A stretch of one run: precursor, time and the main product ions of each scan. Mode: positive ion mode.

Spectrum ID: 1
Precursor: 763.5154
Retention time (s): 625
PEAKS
101.070 (1.000), 102.075 (0.101), 115.968 (0.092), 162.904 (0.106), 164.007 (0.101)
174.027 (0.059), 175.150 (0.089), 196.094 (0.059), 205.044 (0.059), 303.015 (0.095)
392.279 (0.055), 408.964 (0.096), 413.204 (0.064), 413.277 (0.075), 415.219 (0.053)
418.233 (0.086), 430.960 (0.107), 490.966 (0.058), 495.264 (0.070), 522.946 (0.055)
554.349 (0.066), 590.408 (0.056), 597.038 (0.050), 608.267 (0.068), 619.469 (0.053)
664.332 (0.114), 695.541 (0.147), 696.585 (0.117), 697.561 (0.054), 725.577 (0.079)
744.515 (0.082), 759.360 (0.063), 760.547 (0.084), 760.603 (0.063), 761.025 (0.069)
763.517 (0.069)

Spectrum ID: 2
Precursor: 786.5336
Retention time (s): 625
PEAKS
121.074 (0.145), 123.094 (0.436), 124.084 (1.000), 125.076 (0.395), 167.036 (0.178)
173.074 (0.123), 200.975 (0.082), 213.011 (0.127), 217.149 (0.174), 217.180 (0.110)
248.165 (0.123), 284.153 (0.199), 289.156 (0.120), 316.883 (0.107), 347.197 (0.100)
443.236 (0.151), 444.226 (0.094), 444.870 (0.090), 495.239 (0.092), 496.261 (0.229)
511.250 (0.146), 551.333 (0.260), 580.427 (0.115), 586.042 (0.130), 590.508 (0.143)
607.346 (0.128), 607.396 (0.229), 615.202 (0.173), 663.459 (0.120), 675.468 (0.150)
691.347 (0.086), 717.014 (0.081), 783.188 (0.189), 783.239 (0.153), 784.315 (0.092)
784.573 (0.151)

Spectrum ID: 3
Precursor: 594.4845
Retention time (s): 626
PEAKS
156.125 (0.090), 163.108 (0.122), 271.105 (0.069), 273.124 (0.067), 301.886 (0.033)
310.316 (0.092), 356.250 (0.108), 388.339 (0.063), 470.017 (0.087), 492.371 (0.049)
503.283 (0.094), 512.024 (0.065), 520.216 (0.046), 547.297 (0.042), 550.251 (0.048)
553.982 (0.058), 555.450 (0.034), 557.464 (0.050), 575.453 (0.074), 577.034 (0.051)
594.481 (1.000)

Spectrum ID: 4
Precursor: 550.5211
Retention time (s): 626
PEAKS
117.958 (0.053), 119.952 (0.164), 123.121 (0.143), 153.982 (0.088), 163.035 (0.129)
226.250 (0.791), 265.966 (0.133), 266.281 (1.000), 267.261 (0.076), 267.288 (0.071)
270.930 (0.100), 272.258 (0.305), 272.305 (0.119), 284.258 (0.093), 312.302 (0.090)
363.788 (0.082), 373.071 (0.085), 461.972 (0.093), 465.690 (0.058), 469.939 (0.087)
483.154 (0.117), 504.219 (0.076), 508.234 (0.085), 530.337 (0.217)

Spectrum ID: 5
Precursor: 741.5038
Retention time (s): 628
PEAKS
141.048 (0.032), 174.130 (0.054), 177.007 (0.031), 189.159 (0.045), 213.189 (0.030)
218.954 (0.033), 229.859 (0.036), 235.122 (0.047), 242.139 (0.053), 244.991 (0.045)
302.060 (0.051), 335.264 (0.027), 335.948 (0.035), 366.274 (0.035), 383.141 (0.038)
409.321 (0.032), 519.412 (0.032), 538.904 (0.028), 541.439 (0.027), 552.337 (0.037)
557.238 (0.027), 603.524 (0.034), 624.407 (0.030), 651.079 (0.040), 657.063 (0.035)
660.499 (0.027), 669.918 (0.038), 673.014 (0.034), 682.998 (0.028), 685.352 (0.051)
685.426 (0.095), 686.465 (0.047), 687.087 (0.032), 697.505 (0.028), 738.449 (0.028)
741.502 (1.000)

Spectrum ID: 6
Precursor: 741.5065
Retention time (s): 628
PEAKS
170.089 (0.041), 175.133 (0.037), 195.059 (0.041), 221.027 (0.035), 251.098 (0.080)
259.247 (0.025), 261.217 (0.056), 331.234 (0.035), 335.008 (0.025), 364.857 (0.047)
381.313 (0.035), 411.188 (0.040), 419.022 (0.034), 423.132 (0.030), 481.011 (0.025)
482.483 (0.026), 496.272 (0.029), 512.285 (0.026), 539.469 (0.027), 559.500 (0.043)
559.552 (0.052), 572.960 (0.037), 574.982 (0.048), 577.525 (0.040), 589.475 (0.033)
628.901 (0.036), 661.013 (0.025), 661.984 (0.042), 675.615 (0.026), 682.291 (0.048)
692.341 (0.029), 726.484 (0.027), 739.285 (0.026), 739.506 (0.035), 739.651 (0.034)
741.505 (1.000)

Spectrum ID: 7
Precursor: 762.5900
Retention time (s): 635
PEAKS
101.069 (0.909), 146.988 (0.597), 161.017 (0.474), 189.168 (0.610), 223.141 (0.532)
226.953 (0.467), 233.996 (0.532), 245.224 (0.623), 264.205 (0.338), 315.204 (0.591)
336.218 (0.338), 354.179 (0.552), 378.249 (0.448), 408.210 (0.383), 448.255 (0.500)
450.360 (0.331), 450.498 (0.338), 451.155 (0.578), 456.161 (0.422), 464.261 (0.364)
475.997 (0.481), 494.350 (0.409), 503.039 (0.578), 538.341 (0.357), 597.000 (0.338)
597.214 (0.357), 606.465 (0.617), 607.470 (0.753), 608.480 (0.597), 650.459 (0.974)
695.515 (1.000), 712.956 (0.357), 721.001 (0.403), 737.297 (0.409), 759.555 (0.578)
760.338 (0.474)

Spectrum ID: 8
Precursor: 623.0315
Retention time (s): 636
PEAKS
169.957 (0.061), 184.961 (0.061), 214.995 (0.060), 231.915 (0.079), 232.915 (0.065)
269.948 (0.097), 272.931 (0.071), 290.929 (0.100), 291.943 (0.110), 309.947 (0.091)
310.299 (0.060), 329.968 (0.116), 331.951 (0.219), 332.917 (0.060), 349.954 (0.069)
351.296 (0.097), 351.962 (0.274), 352.272 (0.060), 353.974 (0.065), 357.350 (0.070)
391.978 (0.065), 393.973 (0.375), 411.986 (0.063), 413.991 (0.110), 415.978 (0.159)
455.989 (0.228), 475.997 (0.263), 477.987 (0.340), 478.979 (0.259), 495.998 (0.060)
540.004 (1.000), 541.001 (0.145), 558.016 (0.321), 620.380 (0.077), 621.408 (0.088)
623.030 (0.939)

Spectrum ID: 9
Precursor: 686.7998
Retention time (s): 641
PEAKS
173.071 (0.060), 181.956 (0.126), 216.163 (0.058), 226.960 (0.102), 242.914 (0.064)
254.987 (0.069), 286.901 (0.099), 317.147 (0.066), 331.202 (0.085), 345.018 (0.077)
352.304 (0.092), 369.304 (0.087), 401.286 (0.058), 408.236 (0.115), 415.019 (0.056)
447.296 (0.078), 450.988 (0.076), 460.257 (0.091), 496.203 (0.117), 511.116 (0.072)
530.534 (0.060), 558.018 (0.056), 559.514 (0.067), 572.247 (0.066), 573.356 (0.075)
618.518 (0.079), 620.979 (0.058), 645.264 (0.055), 670.982 (0.085), 683.584 (0.116)
684.493 (0.066), 684.534 (0.105), 684.952 (0.071), 685.021 (0.058), 686.805 (1.000)

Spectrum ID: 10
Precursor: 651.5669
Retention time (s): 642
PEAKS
97.099 (0.165), 113.067 (0.132), 114.052 (0.133), 115.084 (1.000), 116.076 (0.268)
117.067 (0.128), 125.125 (0.138), 129.962 (0.120), 133.094 (0.180), 142.056 (0.141)
149.130 (0.223), 159.068 (0.111), 219.209 (0.305), 226.959 (0.148), 229.048 (0.124)
237.219 (0.584), 265.977 (0.130), 271.111 (0.260), 304.085 (0.111), 309.283 (0.175)
320.208 (0.109), 321.134 (0.149), 326.209 (0.154), 333.281 (0.189), 334.290 (0.116)
351.302 (0.620), 352.285 (0.924), 353.317 (0.220), 369.312 (0.825), 373.050 (0.130)
387.319 (0.236), 454.213 (0.162), 478.352 (0.108), 609.118 (0.112), 649.026 (0.132)
651.564 (0.589)

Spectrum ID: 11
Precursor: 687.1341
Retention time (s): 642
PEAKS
158.961 (0.048), 227.176 (0.083), 233.110 (0.065), 283.279 (0.039), 304.979 (0.048)
347.114 (0.050), 404.338 (0.049), 409.263 (0.071), 418.991 (0.054), 430.295 (0.080)
453.086 (0.067), 489.028 (0.041), 505.345 (0.058), 508.907 (0.066), 519.311 (0.057)
520.443 (0.049), 574.491 (0.050), 593.310 (0.041), 602.028 (0.042), 606.956 (0.043)
619.252 (0.103), 619.561 (0.049), 629.300 (0.045), 639.374 (0.044), 643.023 (0.073)
668.370 (0.069), 679.452 (0.043), 680.456 (0.071), 683.497 (0.047), 683.580 (0.070)
684.618 (0.114), 684.965 (0.071), 685.005 (0.047), 685.439 (0.636), 685.605 (0.045)
687.133 (1.000)

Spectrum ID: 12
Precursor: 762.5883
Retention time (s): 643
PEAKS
135.119 (0.106), 181.121 (0.062), 242.052 (0.070), 247.192 (0.092), 252.089 (0.072)
260.131 (0.195), 263.283 (0.084), 284.164 (0.080), 317.127 (0.065), 362.202 (0.097)
365.203 (0.073), 374.268 (0.073), 380.212 (0.149), 392.234 (0.071), 392.276 (0.102)
408.205 (0.073), 420.280 (0.073), 447.360 (0.080), 486.973 (0.089), 494.351 (0.211)
525.154 (0.061), 538.341 (0.083), 539.332 (0.068), 552.942 (0.068), 589.507 (0.065)
606.468 (0.172), 650.472 (0.170), 651.458 (0.180), 660.520 (0.087), 687.464 (0.082)
695.522 (0.102), 704.343 (0.074), 720.491 (0.090), 722.998 (0.068), 759.568 (0.060)
762.581 (1.000)

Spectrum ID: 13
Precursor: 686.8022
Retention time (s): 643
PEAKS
117.093 (0.088), 137.063 (0.046), 140.067 (0.104), 175.130 (0.055), 216.932 (0.057)
224.968 (0.047), 233.168 (0.062), 238.986 (0.062), 299.173 (0.051), 304.970 (0.046)
313.156 (0.059), 314.197 (0.056), 317.097 (0.047), 342.710 (0.051), 370.312 (0.103)
380.737 (0.075), 400.314 (0.041), 424.111 (0.051), 465.203 (0.078), 467.318 (0.058)
469.190 (0.040), 496.329 (0.042), 499.078 (0.055), 506.316 (0.044), 521.231 (0.069)
547.020 (0.044), 574.479 (0.059), 577.386 (0.061), 583.393 (0.046), 612.385 (0.042)
616.478 (0.057), 644.963 (0.046), 671.577 (0.048), 684.405 (0.046), 684.581 (0.188)
686.793 (1.000)

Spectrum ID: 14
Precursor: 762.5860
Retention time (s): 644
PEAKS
113.127 (0.086), 165.060 (0.088), 205.003 (0.095), 220.132 (0.078), 226.957 (0.125)
237.144 (0.089), 260.124 (0.080), 308.139 (0.173), 318.188 (0.071), 325.141 (0.070)
336.155 (0.091), 336.225 (0.094), 337.204 (0.101), 365.212 (0.077), 374.254 (0.129)
382.203 (0.078), 404.239 (0.115), 414.973 (0.084), 436.277 (0.071), 464.287 (0.080)
483.006 (0.113), 492.331 (0.107), 494.352 (0.141), 494.406 (0.118), 525.223 (0.107)
604.463 (0.197), 606.460 (0.105), 606.491 (0.070), 607.478 (0.130), 608.431 (0.073)
629.491 (0.095), 650.471 (0.445), 695.534 (0.096), 733.502 (0.082), 735.535 (0.078)
762.587 (1.000)

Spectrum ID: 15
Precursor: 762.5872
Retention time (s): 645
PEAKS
137.129 (0.051), 151.113 (0.063), 164.109 (0.071), 167.983 (0.057), 184.096 (0.060)
195.000 (0.071), 236.988 (0.063), 244.133 (0.059), 257.071 (0.068), 262.143 (0.060)
287.055 (0.076), 358.657 (0.059), 363.217 (0.062), 376.934 (0.071), 407.260 (0.054)
408.188 (0.063), 427.214 (0.066), 428.212 (0.075), 492.354 (0.055), 494.358 (0.120)
495.339 (0.053), 521.323 (0.095), 530.402 (0.060), 538.326 (0.194), 552.532 (0.052)
606.472 (0.124), 607.464 (0.096), 619.433 (0.059), 632.449 (0.063), 650.459 (0.173)
651.465 (0.143), 694.267 (0.051), 695.534 (0.144), 695.578 (0.083), 759.521 (0.088)
762.586 (1.000)

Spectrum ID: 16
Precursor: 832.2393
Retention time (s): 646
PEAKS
147.065 (0.142), 149.045 (0.282), 167.054 (0.209), 207.030 (0.141), 221.081 (0.383)
222.081 (0.141), 223.081 (0.117), 225.041 (0.271), 226.046 (0.092), 226.953 (0.083)
239.093 (0.618), 240.093 (0.230), 267.086 (0.189), 281.048 (0.432), 282.048 (0.164)
283.047 (0.131), 285.012 (0.267), 299.060 (0.779), 300.062 (0.114), 301.056 (0.138)
341.014 (0.293), 342.013 (0.185), 344.977 (0.184), 355.068 (1.000), 356.067 (0.253)
357.068 (0.141), 359.028 (0.258), 360.026 (0.078), 391.281 (0.285), 400.983 (0.107)
415.033 (0.147), 419.000 (0.141), 609.356 (0.085), 719.470 (0.123), 721.487 (0.152)
773.617 (0.111)

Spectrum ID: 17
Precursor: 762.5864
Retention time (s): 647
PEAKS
243.032 (0.051), 260.125 (0.061), 262.142 (0.086), 273.083 (0.055), 278.136 (0.084)
306.137 (0.061), 308.142 (0.066), 324.154 (0.061), 334.131 (0.072), 344.172 (0.069)
362.199 (0.078), 372.220 (0.051), 373.175 (0.053), 380.209 (0.058), 418.268 (0.089)
419.271 (0.173), 448.354 (0.067), 466.978 (0.058), 492.337 (0.075), 494.340 (0.069)
494.408 (0.053), 510.854 (0.062), 538.335 (0.175), 539.338 (0.071), 539.410 (0.063)
588.436 (0.060), 603.418 (0.066), 604.468 (0.063), 606.475 (0.094), 650.463 (0.264)
651.474 (0.158), 652.460 (0.076), 693.004 (0.054), 695.520 (0.113), 758.547 (0.051)
762.589 (1.000)

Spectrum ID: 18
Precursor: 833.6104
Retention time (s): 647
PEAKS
149.047 (0.206), 158.964 (0.142), 167.056 (0.155), 188.107 (0.145), 221.082 (0.412)
222.083 (0.157), 225.042 (0.138), 226.045 (0.134), 227.040 (0.151), 239.090 (0.240)
247.066 (0.197), 266.997 (0.145), 267.088 (0.138), 281.046 (0.419), 298.970 (0.132)
299.062 (0.391), 300.064 (0.226), 303.060 (0.141), 341.026 (0.188), 355.061 (0.204)
356.065 (0.193), 361.024 (0.138), 373.082 (0.127), 415.033 (0.341), 416.029 (0.158)
418.997 (0.150), 429.089 (0.190), 447.245 (0.127), 508.034 (0.135), 661.441 (0.128)
676.501 (0.164), 721.496 (0.147), 771.575 (0.142), 831.041 (0.163), 831.604 (0.223)
833.607 (1.000)

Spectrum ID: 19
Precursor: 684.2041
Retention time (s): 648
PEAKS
115.084 (0.434), 116.070 (0.243), 133.099 (0.111), 147.064 (0.250), 149.041 (0.229)
167.055 (0.218), 207.030 (0.363), 208.036 (0.095), 221.077 (0.231), 225.041 (0.364)
239.090 (0.179), 266.997 (0.459), 281.049 (0.272), 285.003 (0.151), 295.105 (0.107)
297.101 (0.103), 299.059 (0.116), 340.981 (0.101), 341.016 (0.697), 342.016 (0.266)
343.022 (0.254), 351.312 (0.166), 352.279 (0.176), 352.324 (0.111), 355.070 (1.000)
356.062 (0.130), 359.028 (0.758), 360.029 (0.235), 361.025 (0.159), 369.315 (0.222)
392.302 (0.095), 400.978 (0.224), 415.036 (0.135), 429.085 (0.707), 431.081 (0.157)
681.582 (0.189)

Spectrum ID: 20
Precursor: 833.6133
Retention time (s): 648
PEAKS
129.986 (0.131), 217.081 (0.080), 221.083 (0.239), 222.081 (0.118), 239.094 (0.183)
240.091 (0.088), 266.999 (0.099), 267.088 (0.314), 282.040 (0.089), 283.021 (0.088)
285.094 (0.409), 285.973 (0.114), 286.101 (0.086), 299.061 (0.163), 323.166 (0.106)
326.949 (0.081), 341.012 (0.197), 355.057 (0.292), 356.071 (0.273), 357.059 (0.243)
358.059 (0.142), 360.030 (0.124), 380.231 (0.086), 415.034 (0.086), 417.052 (0.111)
419.999 (0.099), 429.081 (0.252), 461.935 (0.111), 534.996 (0.111), 628.978 (0.096)
665.360 (0.081), 706.146 (0.096), 721.489 (0.216), 812.939 (0.084), 831.638 (0.260)
833.612 (1.000)

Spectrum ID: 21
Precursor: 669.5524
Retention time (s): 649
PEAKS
106.963 (0.056), 115.080 (0.045), 115.114 (0.058), 137.069 (0.035), 137.129 (0.039)
230.076 (0.036), 261.197 (0.063), 271.106 (0.032), 299.126 (0.029), 300.228 (0.038)
305.293 (0.040), 314.186 (0.041), 338.865 (0.034), 351.236 (0.041), 352.297 (0.052)
367.213 (0.030), 373.282 (0.437), 374.288 (0.055), 376.301 (0.031), 378.320 (0.038)
385.243 (0.038), 388.329 (0.059), 399.125 (0.045), 400.991 (0.042), 408.999 (0.042)
417.140 (0.045), 489.481 (0.031), 559.454 (0.038), 561.945 (0.033), 577.234 (0.061)
622.017 (0.031), 629.470 (0.120), 636.515 (0.047), 666.380 (0.040), 667.555 (0.085)
669.549 (1.000)

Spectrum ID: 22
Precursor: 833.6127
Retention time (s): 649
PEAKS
138.098 (0.106), 140.063 (0.086), 158.968 (0.113), 168.058 (0.119), 174.947 (0.092)
207.020 (0.122), 219.978 (0.115), 221.084 (0.430), 240.090 (0.082), 249.060 (0.086)
265.065 (0.147), 267.090 (0.247), 281.050 (0.228), 282.047 (0.173), 283.045 (0.076)
285.106 (0.091), 299.057 (0.122), 302.210 (0.079), 322.980 (0.089), 352.912 (0.079)
355.067 (0.298), 355.114 (0.089), 355.219 (0.081), 355.318 (0.082), 357.065 (0.146)
400.971 (0.101), 419.010 (0.079), 429.169 (0.081), 460.964 (0.081), 579.367 (0.082)
625.457 (0.107), 763.284 (0.081), 773.581 (0.092), 831.563 (0.099), 831.627 (0.540)
833.608 (1.000)

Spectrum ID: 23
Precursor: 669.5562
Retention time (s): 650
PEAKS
102.086 (0.037), 105.031 (0.049), 115.083 (0.050), 115.963 (0.049), 118.966 (0.048)
137.069 (0.033), 159.077 (0.055), 169.172 (0.044), 178.124 (0.031), 218.991 (0.033)
287.283 (0.036), 319.055 (0.044), 351.295 (0.034), 352.281 (0.033), 352.315 (0.047)
360.305 (0.053), 367.310 (0.038), 369.311 (0.057), 373.282 (0.391), 374.286 (0.245)
397.185 (0.036), 458.296 (0.031), 489.312 (0.027), 499.246 (0.030), 527.005 (0.029)
544.952 (0.043), 559.472 (0.033), 587.555 (0.031), 594.835 (0.039), 603.369 (0.036)
613.112 (0.031), 629.463 (0.058), 630.463 (0.031), 666.471 (0.040), 666.541 (0.036)
669.554 (1.000)

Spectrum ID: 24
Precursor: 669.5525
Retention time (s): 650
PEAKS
115.085 (0.090), 116.087 (0.047), 133.091 (0.046), 137.063 (0.047), 167.902 (0.030)
175.022 (0.049), 193.015 (0.032), 213.958 (0.036), 216.926 (0.036), 219.093 (0.048)
263.133 (0.050), 305.266 (0.043), 309.278 (0.040), 336.148 (0.060), 338.214 (0.033)
351.306 (0.050), 352.282 (0.097), 373.279 (0.287), 374.239 (0.030), 374.283 (0.090)
417.134 (0.102), 418.156 (0.049), 434.967 (0.030), 468.981 (0.036), 501.284 (0.042)
555.054 (0.037), 559.466 (0.029), 583.161 (0.032), 603.425 (0.032), 622.044 (0.036)
629.465 (0.083), 630.476 (0.070), 667.087 (0.037), 667.449 (0.064), 667.569 (0.037)
669.552 (1.000)

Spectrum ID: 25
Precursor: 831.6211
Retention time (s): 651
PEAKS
147.064 (0.289), 182.989 (0.331), 219.075 (0.356), 219.172 (0.393), 225.043 (0.236)
239.096 (0.215), 240.094 (0.347), 254.879 (0.265), 261.137 (0.236), 265.067 (0.322)
267.018 (0.252), 281.048 (0.521), 284.982 (0.256), 286.992 (0.405), 299.060 (0.463)
319.006 (0.347), 340.052 (0.289), 341.039 (0.227), 344.986 (0.289), 355.070 (1.000)
356.071 (0.463), 359.030 (0.252), 399.010 (0.293), 400.981 (0.240), 430.099 (0.306)
488.276 (0.223), 512.151 (0.256), 528.992 (0.331), 567.201 (0.231), 673.367 (0.269)
702.476 (0.293), 716.075 (0.248), 722.495 (0.277), 785.421 (0.289), 791.081 (0.215)
828.154 (0.351)

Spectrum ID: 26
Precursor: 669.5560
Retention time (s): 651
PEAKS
115.083 (0.179), 116.064 (0.094), 117.078 (0.139), 158.963 (0.121), 163.050 (0.095)
167.997 (0.093), 185.035 (0.095), 225.084 (0.073), 247.099 (0.121), 277.148 (0.135)
297.021 (0.090), 303.178 (0.134), 351.305 (0.071), 352.282 (0.069), 370.306 (0.078)
373.283 (0.397), 387.317 (0.063), 389.334 (0.064), 398.979 (0.108), 417.013 (0.111)
490.521 (0.063), 508.995 (0.060), 559.474 (0.148), 571.478 (0.078), 583.419 (0.076)
601.500 (0.077), 603.485 (0.086), 604.508 (0.078), 622.014 (0.117), 629.004 (0.112)
646.419 (0.069), 646.953 (0.078), 666.119 (0.123), 666.634 (0.096), 667.226 (0.071)
669.558 (1.000)

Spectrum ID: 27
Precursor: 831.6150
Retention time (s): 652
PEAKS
157.021 (0.277), 193.085 (0.303), 219.062 (0.169), 222.076 (0.171), 222.159 (0.371)
225.044 (0.206), 226.950 (0.169), 244.998 (0.189), 265.063 (0.174), 267.084 (0.514)
281.057 (0.237), 285.095 (0.397), 344.973 (0.220), 355.085 (0.189), 359.020 (0.397)
393.320 (0.214), 433.221 (0.223), 443.294 (0.237), 661.031 (0.197), 681.271 (0.217)
690.561 (0.171), 695.526 (0.423), 696.517 (0.200), 697.601 (0.171), 699.539 (0.197)
702.500 (0.234), 705.493 (0.163), 716.507 (0.169), 719.461 (0.254), 722.503 (0.423)
751.623 (0.197), 762.465 (0.180), 773.639 (0.200), 776.559 (0.197), 829.655 (0.354)
831.614 (1.000)

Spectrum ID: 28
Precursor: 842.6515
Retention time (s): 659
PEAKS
216.944 (0.068), 313.122 (0.066), 351.998 (0.062), 359.140 (0.040), 359.975 (0.060)
373.182 (0.077), 410.944 (0.050), 412.947 (0.041), 414.129 (0.109), 424.149 (0.058)
477.340 (0.073), 489.224 (0.066), 570.979 (0.050), 584.362 (0.054), 601.396 (0.046)
619.387 (0.067), 623.014 (0.056), 637.388 (0.081), 639.283 (0.057), 681.050 (0.045)
709.508 (0.057), 719.529 (0.065), 730.529 (0.077), 731.537 (0.050), 732.552 (0.100)
760.959 (0.067), 777.514 (0.045), 779.482 (0.036), 803.975 (0.060), 820.354 (0.041)
820.967 (0.036), 837.557 (0.058), 840.609 (0.186), 840.729 (0.044), 841.148 (0.050)
842.651 (1.000)

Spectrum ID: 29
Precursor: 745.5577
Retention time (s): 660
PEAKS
107.085 (0.052), 117.960 (0.032), 158.961 (0.078), 160.978 (0.041), 174.951 (0.053)
184.958 (0.035), 187.824 (0.055), 194.994 (0.049), 223.938 (0.033), 226.947 (0.040)
290.222 (0.029), 297.055 (0.046), 355.041 (0.038), 394.247 (0.037), 408.883 (0.051)
418.223 (0.036), 454.971 (0.042), 459.249 (0.030), 469.206 (0.034), 487.008 (0.034)
511.151 (0.031), 521.309 (0.105), 522.300 (0.050), 577.442 (0.050), 581.528 (0.046)
633.365 (0.045), 633.428 (0.389), 634.428 (0.090), 635.428 (0.042), 675.010 (0.031)
683.504 (0.052), 706.483 (0.042), 743.310 (0.036), 743.532 (0.060), 743.582 (0.211)
745.555 (1.000)

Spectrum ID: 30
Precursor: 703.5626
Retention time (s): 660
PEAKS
137.066 (1.000), 138.066 (0.172), 139.186 (0.323), 176.090 (0.447), 289.021 (0.199)
310.079 (0.179), 317.047 (0.241), 336.987 (0.237), 353.934 (0.289), 374.264 (0.357)
375.203 (0.213), 397.033 (0.206), 423.019 (0.340), 430.292 (0.196), 431.275 (0.282)
488.323 (0.254), 496.979 (0.278), 498.376 (0.234), 531.174 (0.220), 536.032 (0.213)
547.001 (0.199), 548.285 (0.199), 561.354 (0.261), 573.478 (0.210), 585.513 (0.182)
589.465 (0.285), 590.507 (0.213), 619.015 (0.210), 665.120 (0.234), 670.945 (0.230)
698.434 (0.261), 699.962 (0.223), 700.468 (0.230), 700.610 (0.168), 701.572 (0.684)
703.566 (0.808)

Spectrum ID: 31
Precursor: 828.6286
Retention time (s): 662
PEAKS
119.958 (0.092), 179.102 (0.117), 194.128 (0.124), 207.130 (0.087), 222.153 (0.150)
226.945 (0.117), 245.038 (0.078), 270.993 (0.085), 378.267 (0.083), 379.284 (0.109)
379.922 (0.112), 391.283 (0.819), 392.280 (0.119), 416.137 (0.097), 460.963 (0.074)
491.212 (0.073), 516.981 (0.133), 559.073 (0.093), 563.497 (0.097), 586.371 (0.089)
603.189 (0.088), 603.876 (0.083), 604.985 (0.082), 609.079 (0.073), 662.042 (0.077)
696.492 (0.101), 701.585 (0.106), 722.961 (0.085), 738.932 (0.111), 745.567 (0.116)
757.551 (0.087), 762.074 (0.103), 786.316 (0.078), 826.326 (0.093), 826.514 (0.112)
828.640 (1.000)

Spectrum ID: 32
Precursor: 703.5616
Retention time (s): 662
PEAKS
115.087 (0.409), 137.068 (0.365), 137.092 (0.234), 155.108 (0.292), 158.963 (0.321)
173.131 (0.234), 174.154 (0.241), 175.992 (0.201), 297.076 (0.212), 313.692 (0.336)
319.197 (0.175), 331.125 (0.358), 350.987 (0.175), 389.227 (0.318), 391.285 (0.237)
397.242 (0.277), 404.263 (0.241), 467.315 (0.332), 505.346 (0.380), 515.015 (0.175)
521.960 (0.201), 567.212 (0.215), 569.216 (0.157), 589.495 (0.197), 603.393 (0.157)
622.027 (0.179), 633.360 (0.223), 637.081 (0.325), 639.246 (0.182), 658.465 (0.237)
660.970 (0.248), 677.507 (0.201), 681.455 (0.197), 701.479 (0.182), 701.579 (0.164)
703.554 (1.000)

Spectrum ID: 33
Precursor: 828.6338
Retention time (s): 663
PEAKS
142.027 (0.054), 149.048 (0.084), 152.073 (0.079), 194.126 (0.130), 204.985 (0.083)
222.155 (0.086), 240.171 (0.085), 257.136 (0.091), 279.159 (0.103), 322.205 (0.058)
323.220 (0.070), 358.914 (0.091), 391.277 (0.604), 392.286 (0.091), 464.302 (0.051)
575.328 (0.054), 575.428 (0.056), 586.884 (0.044), 590.455 (0.104), 623.014 (0.069)
625.842 (0.047), 683.004 (0.065), 692.975 (0.071), 695.517 (0.163), 707.934 (0.048)
727.405 (0.062), 756.548 (0.053), 757.612 (0.068), 761.025 (0.045), 761.073 (0.057)
761.988 (0.069), 764.012 (0.053), 784.942 (0.065), 791.023 (0.056), 826.924 (0.061)
828.632 (1.000)

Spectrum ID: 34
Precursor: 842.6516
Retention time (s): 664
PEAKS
180.112 (0.032), 200.951 (0.035), 205.041 (0.033), 231.009 (0.051), 266.912 (0.027)
279.970 (0.025), 364.939 (0.026), 409.912 (0.032), 417.298 (0.041), 441.817 (0.034)
614.720 (0.026), 640.342 (0.024), 651.033 (0.025), 677.365 (0.035), 682.025 (0.031)
684.521 (0.027), 694.510 (0.028), 708.381 (0.024), 714.477 (0.026), 721.020 (0.033)
728.409 (0.025), 728.523 (0.030), 730.516 (0.106), 730.594 (0.024), 730.639 (0.040)
731.489 (0.031), 731.542 (0.029), 731.596 (0.028), 733.539 (0.031), 735.514 (0.040)
775.506 (0.030), 779.013 (0.039), 783.547 (0.047), 798.969 (0.037), 840.644 (0.145)
842.651 (1.000)

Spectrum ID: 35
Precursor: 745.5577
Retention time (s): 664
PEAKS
115.963 (0.053), 156.959 (0.097), 163.002 (0.120), 166.115 (0.040), 197.031 (0.126)
262.933 (0.054), 268.997 (0.062), 302.178 (0.087), 303.852 (0.076), 339.015 (0.059)
436.988 (0.057), 441.255 (0.073), 475.007 (0.054), 503.290 (0.045), 521.288 (0.074)
521.326 (0.061), 524.342 (0.046), 526.226 (0.060), 539.366 (0.047), 571.497 (0.041)
603.523 (0.051), 604.512 (0.045), 604.620 (0.062), 608.115 (0.051), 608.976 (0.039)
633.442 (0.273), 634.439 (0.129), 650.013 (0.041), 669.542 (0.046), 674.515 (0.051)
678.286 (0.062), 738.643 (0.046), 741.435 (0.040), 743.437 (0.033), 743.565 (0.082)
745.560 (1.000)

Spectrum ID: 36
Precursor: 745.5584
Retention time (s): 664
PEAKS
140.968 (0.066), 149.131 (0.073), 158.963 (0.055), 191.031 (0.049), 216.922 (0.042)
289.131 (0.066), 303.051 (0.045), 310.827 (0.043), 322.968 (0.035), 328.229 (0.055)
341.125 (0.068), 357.199 (0.056), 405.075 (0.055), 521.257 (0.064), 521.320 (0.076)
525.011 (0.054), 586.331 (0.041), 589.450 (0.063), 601.108 (0.066), 603.534 (0.087)
633.419 (0.293), 633.734 (0.056), 634.447 (0.121), 635.455 (0.088), 648.981 (0.036)
659.468 (0.079), 679.368 (0.067), 688.972 (0.060), 704.034 (0.037), 705.030 (0.055)
713.984 (0.073), 742.519 (0.037), 742.610 (0.039), 743.520 (0.086), 743.578 (0.056)
745.556 (1.000)

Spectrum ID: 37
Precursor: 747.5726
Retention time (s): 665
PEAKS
134.997 (0.026), 145.002 (0.022), 208.100 (0.033), 217.095 (0.029), 373.959 (0.036)
395.140 (0.023), 410.238 (0.043), 419.156 (0.034), 449.202 (0.024), 477.335 (0.026)
505.306 (0.041), 520.823 (0.034), 521.305 (0.063), 522.300 (0.028), 523.287 (0.032)
523.324 (0.054), 523.464 (0.035), 563.020 (0.032), 577.332 (0.022), 580.356 (0.035)
604.360 (0.024), 633.366 (0.044), 633.429 (0.105), 634.430 (0.099), 635.454 (0.271)
636.390 (0.035), 636.456 (0.048), 669.961 (0.026), 677.209 (0.023), 680.983 (0.025)
728.064 (0.030), 729.681 (0.022), 744.156 (0.034), 745.445 (0.023), 745.560 (0.535)
747.573 (1.000)

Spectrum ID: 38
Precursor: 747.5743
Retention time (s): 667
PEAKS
124.082 (0.024), 142.943 (0.011), 145.097 (0.009), 195.005 (0.014), 214.010 (0.016)
263.232 (0.011), 357.166 (0.012), 365.240 (0.012), 393.173 (0.010), 394.191 (0.010)
411.197 (0.013), 420.234 (0.011), 423.904 (0.018), 459.308 (0.010), 463.220 (0.010)
505.324 (0.019), 523.326 (0.084), 524.320 (0.018), 550.377 (0.014), 632.914 (0.012)
633.433 (0.059), 634.441 (0.010), 635.344 (0.013), 635.450 (0.212), 636.443 (0.079)
637.466 (0.027), 681.161 (0.010), 703.367 (0.010), 705.827 (0.018), 706.832 (0.012)
731.016 (0.011), 733.348 (0.009), 744.739 (0.015), 745.035 (0.011), 745.563 (0.056)
747.577 (1.000)

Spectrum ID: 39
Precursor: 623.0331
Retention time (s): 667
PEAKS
144.971 (0.114), 164.918 (0.079), 185.947 (0.128), 191.041 (0.095), 193.975 (0.104)
206.974 (0.173), 216.989 (0.092), 229.920 (0.134), 241.066 (0.091), 247.932 (0.103)
270.919 (0.079), 274.932 (0.090), 287.956 (0.125), 332.940 (0.076), 333.950 (0.136)
351.960 (0.161), 375.963 (0.077), 391.976 (0.092), 393.335 (0.102), 393.968 (0.305)
413.984 (0.216), 414.960 (0.098), 415.971 (0.207), 433.975 (0.113), 455.990 (0.321)
457.987 (0.127), 475.988 (0.135), 477.988 (0.296), 478.951 (0.090), 539.918 (0.091)
540.006 (1.000), 540.999 (0.166), 541.974 (0.081), 558.020 (0.141), 581.472 (0.076)
623.033 (0.979)

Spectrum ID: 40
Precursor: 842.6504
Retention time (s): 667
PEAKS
178.116 (0.093), 217.107 (0.042), 226.952 (0.065), 280.989 (0.089), 288.940 (0.075)
301.115 (0.040), 301.183 (0.069), 350.176 (0.134), 398.986 (0.076), 407.019 (0.073)
489.260 (0.062), 504.270 (0.049), 604.442 (0.056), 616.378 (0.077), 618.376 (0.052)
658.490 (0.101), 672.515 (0.047), 674.586 (0.036), 705.367 (0.045), 707.047 (0.058)
707.487 (0.068), 726.836 (0.073), 728.495 (0.085), 729.483 (0.051), 730.319 (0.059)
730.531 (0.105), 731.513 (0.041), 758.948 (0.036), 759.955 (0.066), 776.470 (0.046)
804.375 (0.084), 805.020 (0.043), 840.544 (0.038), 840.629 (0.285), 840.737 (0.069)
842.646 (1.000)

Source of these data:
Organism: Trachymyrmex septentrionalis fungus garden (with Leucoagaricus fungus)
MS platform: maXis
Setting: North Carolina (colony collection site)
Method: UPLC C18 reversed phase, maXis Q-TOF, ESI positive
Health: healthy
Latitude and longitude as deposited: 34.39 N, 79.00 W
Extract: dichloromethane-methanol 2:1
Material: fungus garden
Dataset: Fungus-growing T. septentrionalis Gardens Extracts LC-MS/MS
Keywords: Trachymyrmex septentrionalis
Accession: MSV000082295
